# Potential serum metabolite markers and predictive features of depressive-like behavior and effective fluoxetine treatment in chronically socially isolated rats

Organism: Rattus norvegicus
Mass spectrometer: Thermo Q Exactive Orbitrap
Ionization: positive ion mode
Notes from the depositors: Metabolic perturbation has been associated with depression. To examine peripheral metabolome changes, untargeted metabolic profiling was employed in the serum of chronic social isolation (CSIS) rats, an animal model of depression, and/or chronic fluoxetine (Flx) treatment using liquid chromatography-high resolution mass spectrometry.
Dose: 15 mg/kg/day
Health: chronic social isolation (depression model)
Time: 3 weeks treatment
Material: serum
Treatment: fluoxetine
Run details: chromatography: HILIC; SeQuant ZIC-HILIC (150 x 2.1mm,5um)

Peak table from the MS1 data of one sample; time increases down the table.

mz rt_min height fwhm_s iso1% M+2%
145.0970 17.73 4.2e4 30 - -
207.0711 17.73 3.7e4 13 - -
170.1650 17.79 1.2e5 17 - -
164.9203 17.79 3.6e4 130 - -
171.0762 17.79 2.0e4 50 - -
236.1638 17.79 1.8e4 50 - -
146.1650 17.84 1.0e6 83 - -
141.1133 17.84 2.8e5 40 - -
122.0598 17.84 3.0e4 394 - -
222.0676 17.84 2.8e4 73 - -
257.3027 17.84 2.5e4 150 - -
176.1132 17.84 2.3e4 186 - -
210.0572 17.84 2.0e4 156 - -
148.9932 17.84 1.9e4 27 - -
383.3300 17.84 1.8e4 27 - -
151.6254 17.90 9.1e5 13 16 -
295.1494 17.90 7.8e4 27 - -
83.0651 17.90 7.5e4 43 - -
139.0975 17.90 6.4e4 27 - -
302.2433 17.90 4.8e4 17 - -
189.1343 17.95 1.5e5 13 - -
254.0936 17.95 1.8e4 93 - -
101.0610 18.01 2.0e4 110 - -
811.6007 18.01 2.0e4 57 - -
136.0482 18.01 1.9e4 40 - -
145.1334 18.06 2.4e4 13 - -
225.1956 18.06 2.1e4 505 - -
133.0632 18.06 1.8e4 43 - -
331.1469 18.12 3.2e5 13 - -
291.1544 18.12 2.1e5 13 - -
232.1400 18.12 2.0e5 10 - -
353.1286 18.12 9.2e4 17 - -
273.1437 18.12 3.4e4 33 - -
139.0977 18.17 6.4e5 17 8 -
130.1590 18.17 5.8e5 27 - -
83.0550 18.17 6.2e4 37 - -
122.0711 18.17 5.0e4 23 - -
193.1432 18.17 2.3e4 179 - -
168.0766 18.28 1.9e4 156 - -
270.9770 18.34 3.1e4 103 - -
520.5074 18.40 2.9e4 196 - -
164.9298 18.40 1.8e4 103 - -
134.0810 18.40 1.7e4 100 - -
83.0835 18.40 1.7e4 27 - -
64.0159 18.45 9.8e5 312 - -
105.0422 18.45 8.8e5 348 - -
61.0398 18.45 7.6e5 335 2 -
114.0912 18.45 2.7e5 50 - -
70.0651 18.45 1.5e5 314 - -
202.1911 18.45 4.4e4 17 - -
144.0806 18.45 2.6e4 298 - -
87.0997 18.45 2.4e4 136 - -
142.1166 18.45 2.4e4 255 - -
146.1650 18.51 1.1e6 30 - -
206.1516 18.51 8.3e5 17 23 -
144.9819 18.51 7.8e5 30 - -
161.1282 18.51 6.6e4 20 - -
782.5652 18.51 2.1e4 186 - -
167.1064 18.51 2.1e4 73 - -
165.1020 18.51 1.7e4 40 - -
60.0560 18.56 2.3e5 17 - -
61.0286 18.62 2.0e5 150 - -
83.0686 18.62 6.1e4 23 - -
148.0966 18.62 3.6e4 209 - -
380.2548 18.62 2.0e4 93 - -
392.2863 18.62 1.9e4 53 - -
74.0942 18.62 1.9e4 43 - -
132.1017 18.67 1.1e6 66 6 -
90.0548 18.67 9.2e5 120 - -
114.0660 18.67 4.2e5 27 - -
128.0704 18.67 3.1e5 169 - -
141.1132 18.67 2.6e5 27 - -
79.0290 18.67 2.0e5 381 - -
156.1493 18.67 1.7e5 17 - -
158.9638 18.67 9.6e4 169 - -
150.0581 18.67 9.2e4 189 14 -
216.9224 18.67 3.3e4 179 - -
759.5696 18.67 2.2e4 222 - -
71.0127 18.67 1.8e4 130 - -
300.2010 18.67 1.8e4 13 - -
75.0570 18.67 1.7e4 40 - -
74.0600 18.73 4.9e5 156 - -
130.1337 18.73 2.6e5 13 - -
83.0521 18.73 7.2e4 20 - -
113.1071 18.73 6.7e4 13 - -
83.0689 18.73 6.5e4 36 - -
172.1441 18.73 4.0e4 20 - -
83.0805 18.73 3.8e4 33 - -
204.1228 18.73 2.0e4 106 - -
172.0577 18.73 1.9e4 126 - -
210.1333 18.73 1.8e4 136 - -
210.1121 18.73 1.7e4 162 - -
80.9479 18.78 6.5e4 156 - -
121.9742 18.78 2.0e4 140 - -
126.1024 18.84 1.2e6 13 6 -
144.9819 18.84 6.2e5 13 - -
72.0807 18.84 3.7e5 229 4 -
109.0759 18.84 3.0e5 17 - -
117.1384 18.90 3.2e5 23 6 -
107.9667 18.90 5.0e4 153 - -
238.0268 18.95 1.8e4 40 - -
84.0573 19.01 4.0e5 26 - -
252.1258 19.01 7.8e4 16 - -
83.0401 19.01 3.8e4 57 - -
148.9351 19.01 2.3e4 133 - -
92.1101 19.01 1.7e4 123 - -
146.1649 19.06 1.3e6 165 - -
144.9819 19.06 6.6e5 13 - -
129.1384 19.06 2.4e5 219 9 -
135.0026 19.06 1.2e5 149 - -
125.1072 19.06 1.0e5 791 - -
112.1119 19.06 9.5e4 199 - -
317.2176 19.06 4.2e4 23 - -
143.1541 19.06 3.8e4 13 - -
126.1276 19.06 3.5e4 40 - -
143.0813 19.06 3.3e4 269 - -
152.0259 19.06 2.4e4 331 - -
140.0816 19.06 2.1e4 238 - -
213.9826 19.06 1.9e4 140 - -
874.4466 19.11 1.7e5 26 72 -
238.0822 19.11 1.8e4 50 - -
145.1051 19.11 1.8e4 76 - -
188.1755 19.17 1.1e6 17 10 -
874.6973 19.17 1.8e5 30 - -
874.1964 19.17 9.0e4 30 87 -
161.1646 19.17 1.7e4 17 - -
879.9406 19.22 3.0e4 30 - -
100.0721 19.28 3.1e4 123 - -
132.1017 19.39 7.9e5 20 - -
84.0573 19.39 4.0e5 20 - -
130.0861 19.39 3.5e5 23 - -
141.1132 19.39 2.8e5 36 - -
147.1683 19.39 1.1e5 222 - -
140.1068 19.39 2.9e4 226 - -
209.9457 19.39 2.9e4 156 - -
202.1071 19.39 2.2e4 196 - -
148.9932 19.39 2.0e4 40 - -
236.1638 19.39 1.9e4 60 - -
112.0392 19.39 1.9e4 136 - -
133.0632 19.39 1.8e4 109 - -
784.5793 19.39 1.7e4 30 - -
168.1017 19.39 1.7e4 80 - -
252.1258 19.45 5.9e4 20 - -
82.9448 19.45 2.8e4 156 - -
131.1289 19.61 5.5e4 13 - -
104.1068 19.67 1.4e6 66 - -
130.0861 19.67 4.0e5 56 - -
113.0837 19.67 2.4e5 10 - -
124.0391 19.67 2.0e5 196 - -
112.0809 19.67 4.2e4 17 - -
123.0914 19.67 3.1e4 83 - -
96.0571 19.67 2.6e4 17 - -
134.0710 19.67 2.4e4 82 - -
238.0267 19.67 2.1e4 27 - -
138.0660 19.67 2.1e4 76 - -
165.1019 19.67 1.7e4 30 - -
84.0573 19.72 4.0e5 46 - -
215.0348 19.72 3.0e5 20 - -
96.0635 19.72 2.1e5 23 - -
285.0875 19.72 1.5e5 13 - -
136.0867 19.72 1.4e5 17 - -
217.0329 19.72 1.2e5 20 - -
134.0686 19.72 4.5e4 13 - -
95.0571 19.72 3.8e4 17 - -
174.0082 19.72 3.6e4 13 - -
132.9870 19.72 2.2e4 146 - -
169.0968 19.72 1.8e4 43 - -
188.1754 19.78 1.2e6 16 10 -
112.0824 19.78 1.8e5 13 - -
112.0900 19.78 8.9e4 20 - -
68.0495 19.78 5.1e4 17 - -
238.0888 19.78 4.2e4 176 - -
134.0632 19.78 2.9e4 49 - -
168.0652 19.78 2.6e4 471 - -
201.9906 19.78 2.5e4 159 - -
105.0443 19.78 1.8e4 76 - -
238.0821 19.78 1.8e4 40 - -
196.1176 19.78 1.8e4 66 - -
132.1017 19.83 7.1e5 53 - -
141.1132 19.83 2.9e5 26 - -
61.0286 19.83 2.0e5 43 - -
166.0861 19.83 1.2e5 185 - -
77.0700 19.83 4.1e4 528 - -
242.9249 19.83 2.0e4 166 - -
144.9819 19.89 7.1e5 23 - -
86.0962 19.89 2.6e5 185 - -
103.1228 19.89 1.1e5 13 - -
180.0653 19.89 2.7e4 401 - -
294.9382 19.89 2.2e4 159 - -
187.1261 19.89 1.7e4 69 - -
89.0595 19.94 2.3e4 477 - -
159.1489 20.00 1.4e5 16 - -
167.0037 20.00 2.7e4 30 - -
98.9747 20.00 2.3e4 43 - -
220.9342 20.05 5.7e4 92 - -
212.0318 20.05 4.8e4 36 - -
123.0487 20.05 3.2e4 53 - -
200.0339 20.05 2.3e4 76 - -
269.2104 20.05 2.3e4 444 - -
111.0390 20.05 2.0e4 40 - -
198.0103 20.05 2.0e4 23 - -
130.1225 20.05 1.9e4 447 - -
182.0251 20.05 1.7e4 13 - -
104.1068 20.11 1.5e6 30 - -
144.9819 20.11 7.1e5 49 - -
125.9857 20.11 6.1e5 36 3 -
122.5469 20.11 2.6e5 36 - -
171.0053 20.11 1.9e5 36 - -
193.9734 20.11 1.7e5 56 - -
174.1598 20.11 9.3e4 20 - -
186.0071 20.11 7.5e4 36 - -
255.9434 20.11 6.5e4 23 - -
168.0098 20.11 5.6e4 33 - -
84.9592 20.11 5.0e4 40 - -
299.9696 20.11 4.2e4 26 - -
241.0491 20.11 3.6e4 36 - -
310.9854 20.11 3.2e4 23 - -
156.0419 20.11 3.0e4 212 - -
326.9300 20.11 2.8e4 33 - -
154.0047 20.11 2.6e4 26 - -
152.0996 20.11 2.0e4 219 - -
80.9879 20.11 1.9e4 26 - -
139.0177 20.16 1.4e6 33 4 -
222.0546 20.16 2.8e5 26 11 -
180.0441 20.16 2.1e5 30 - -
140.0013 20.16 1.7e5 33 - -
97.9911 20.16 1.5e5 36 - -
296.9699 20.16 1.5e5 26 - -
186.0183 20.16 1.4e5 56 - -
185.0233 20.16 1.1e5 30 - -
213.0179 20.16 1.0e5 36 - -
167.0054 20.16 5.2e4 33 - -
158.1537 20.16 4.6e4 338 - -
225.0290 20.16 4.2e4 56 - -
200.0226 20.16 4.1e4 26 - -
340.9961 20.16 4.1e4 40 - -
143.9966 20.16 3.9e4 33 - -
83.0802 20.16 3.8e4 63 - -
227.0446 20.16 3.1e4 53 - -
157.1332 20.16 2.9e4 33 - -
370.9564 20.16 2.7e4 40 - -
323.9307 20.16 2.6e4 40 - -
167.0220 20.16 2.5e4 23 - -
184.0026 20.16 2.3e4 53 - -
181.0391 20.16 2.0e4 49 - -
257.3027 20.16 2.0e4 238 - -
102.0337 20.22 3.0e5 33 - -
60.0446 20.22 2.6e5 135 - -
227.0335 20.22 1.5e5 40 - -
167.0186 20.22 4.2e4 30 - -
142.0973 20.22 4.1e4 20 - -
102.5353 20.22 3.2e4 36 - -
143.0106 20.22 2.7e4 26 - -
240.1007 20.22 2.5e4 23 - -
175.0024 20.22 2.2e4 36 - -
269.9591 20.22 1.9e4 26 - -
167.1064 20.22 1.8e4 40 - -
90.0548 20.27 6.1e5 96 - -
81.5202 20.27 2.3e4 43 - -
199.0387 20.27 2.1e4 20 - -
166.1224 20.27 1.9e4 334 - -
264.9601 20.33 2.6e4 119 - -
155.0813 20.33 2.4e4 252 - -
252.1257 20.33 2.1e4 13 - -
103.1228 20.38 3.8e5 20 6 -
114.0548 20.44 1.2e5 33 - -
83.0494 20.44 3.1e4 20 - -
98.0963 20.44 2.6e4 354 - -
238.0819 20.44 1.8e4 59 - -
100.0789 20.49 5.0e4 46 - -
312.9422 20.49 4.5e4 46 - -
288.9211 20.49 3.3e4 89 - -
101.0726 20.49 2.7e4 79 - -
60.0559 20.55 2.3e5 16 - -
234.9496 20.55 1.7e4 92 - -
125.9857 20.60 2.4e5 30 - -
140.0011 20.60 7.2e4 13 - -
304.1746 20.60 2.4e4 272 - -
100.0791 20.66 4.2e4 43 - -
392.2864 20.66 1.8e4 282 - -
160.1806 20.71 1.0e5 251 - -
123.0913 20.71 2.1e4 53 - -
190.9790 20.71 1.8e4 26 - -
69.0447 20.77 1.2e5 875 - -
274.1391 20.77 3.4e4 23 - -
72.0444 20.77 2.5e4 484 - -
372.3179 20.77 1.9e4 69 - -
84.0609 20.77 1.9e4 26 - -
74.0600 20.82 4.1e5 13 - -
188.1755 20.82 2.5e4 16 - -
104.1068 20.93 1.0e6 30 - -
218.1610 20.99 3.0e4 17 - -
104.1068 21.10 1.4e6 50 - -
130.0861 21.10 3.6e5 106 - -
96.0442 21.10 2.1e5 677 - -
100.1119 21.10 1.0e5 611 - -
83.0690 21.10 4.6e4 63 - -
236.0832 21.10 4.6e4 334 - -
75.0552 21.10 2.6e4 358 - -
88.0756 21.15 1.4e6 232 5 -
118.0861 21.15 1.3e6 79 - -
224.0832 21.15 8.6e5 561 14 31
130.1589 21.15 8.0e5 182 10 -
123.0551 21.15 7.8e5 331 - -
144.9820 21.15 7.7e5 43 - -
132.1017 21.15 7.0e5 76 - -
90.0912 21.15 6.8e5 321 - -
116.0704 21.15 6.4e5 122 - -
84.0573 21.15 4.0e5 17 - -
125.0151 21.15 3.2e5 106 - -
114.0912 21.15 3.1e5 155 - -
141.1133 21.15 2.7e5 53 - -
194.1173 21.15 2.5e5 783 - -
168.1227 21.15 1.7e5 531 - -
212.1488 21.15 8.6e4 582 - -
122.0790 21.15 7.5e4 591 - -
240.1056 21.15 7.1e4 411 - -
189.0730 21.15 6.4e4 96 - -
178.1223 21.15 5.5e4 358 - -
238.0863 21.15 5.3e4 514 - -
294.2268 21.15 4.4e4 282 - -
332.9473 21.15 2.4e4 36 - -
238.0268 21.15 2.4e4 112 - -
163.1326 21.15 2.4e4 53 - -
108.0573 21.15 2.2e4 437 - -
204.1227 21.15 2.2e4 311 - -
128.0618 21.15 2.1e4 50 - -
87.0997 21.15 2.1e4 53 - -
121.1010 21.15 1.7e4 119 - -
74.0600 21.21 4.3e5 119 - -
123.0805 21.21 5.1e4 518 - -
141.0656 21.21 3.1e4 149 - -
81.0421 21.21 3.1e4 86 - -
128.0816 21.21 2.9e4 265 - -
190.1547 21.21 2.7e4 13 - -
180.1017 21.21 2.5e4 355 - -
101.0610 21.21 2.3e4 351 - -
187.1261 21.21 1.8e4 159 - -
102.0548 21.26 2.7e5 159 - -
61.0286 21.26 1.8e5 76 - -
83.0669 21.26 4.0e4 33 - -
83.0719 21.26 3.1e4 60 - -
81.0472 21.26 2.7e4 30 - -
150.0911 21.26 2.5e4 501 - -
145.0969 21.26 2.0e4 245 - -
223.1062 21.26 2.0e4 162 - -
259.0897 21.26 1.9e4 46 - -
270.9770 21.32 2.7e4 136 - -
249.1051 21.32 2.4e4 518 - -
152.1068 21.32 2.4e4 447 - -
170.0961 21.32 1.9e4 278 - -
221.0918 21.32 1.7e4 79 - -
84.0610 21.37 2.0e4 33 - -
106.0861 21.37 1.8e4 129 - -
196.1176 21.37 1.7e4 172 - -
234.9274 21.37 1.7e4 36 - -
84.0573 21.48 3.6e5 17 - -
355.1539 21.48 1.1e5 27 13 -
83.0514 21.65 6.1e4 40 - -
242.1024 21.70 2.2e4 225 - -
88.0755 21.76 1.3e6 66 - -
141.1132 21.76 2.7e5 20 - -
102.0548 21.76 2.6e5 17 - -
152.0703 21.76 6.4e4 518 - -
83.0679 21.76 5.6e4 86 - -
277.2001 21.76 2.5e4 66 - -
133.0631 21.76 1.8e4 56 - -
144.9819 21.81 8.3e5 40 - -
60.0558 21.81 3.0e5 50 - -
232.1116 21.81 6.3e4 407 - -
170.1172 21.81 2.9e4 60 - -
83.0753 21.81 2.3e4 36 - -
238.1150 21.81 2.3e4 139 - -
123.0912 21.81 2.2e4 30 - -
210.1120 21.81 2.1e4 23 - -
149.0708 21.81 2.1e4 102 - -
193.1432 21.81 1.9e4 209 - -
372.3184 21.81 1.8e4 27 - -
128.0618 21.81 1.8e4 33 - -
240.2317 21.81 1.8e4 60 - -
206.1536 21.81 1.7e4 212 - -
107.9667 21.98 5.1e4 142 - -
185.0231 22.03 1.8e4 40 - -
104.1068 22.09 1.2e6 43 - -
84.0573 22.09 4.2e5 33 - -
120.0653 22.09 9.4e4 239 - -
80.9478 22.09 6.3e4 142 - -
136.0755 22.09 5.6e4 630 - -
83.0800 22.09 3.8e4 26 - -
157.1082 22.09 3.3e4 17 - -
148.9932 22.09 2.2e4 63 - -
174.1347 22.14 5.6e5 17 5 -
90.0548 22.14 4.4e5 20 - -
114.0911 22.14 3.2e5 17 - -
141.1132 22.14 2.6e5 53 - -
135.0026 22.14 1.2e5 142 - -
238.0888 22.14 4.5e4 116 - -
196.1257 22.14 3.2e4 391 - -
189.1706 22.14 2.4e4 17 - -
119.0602 22.14 2.1e4 504 - -
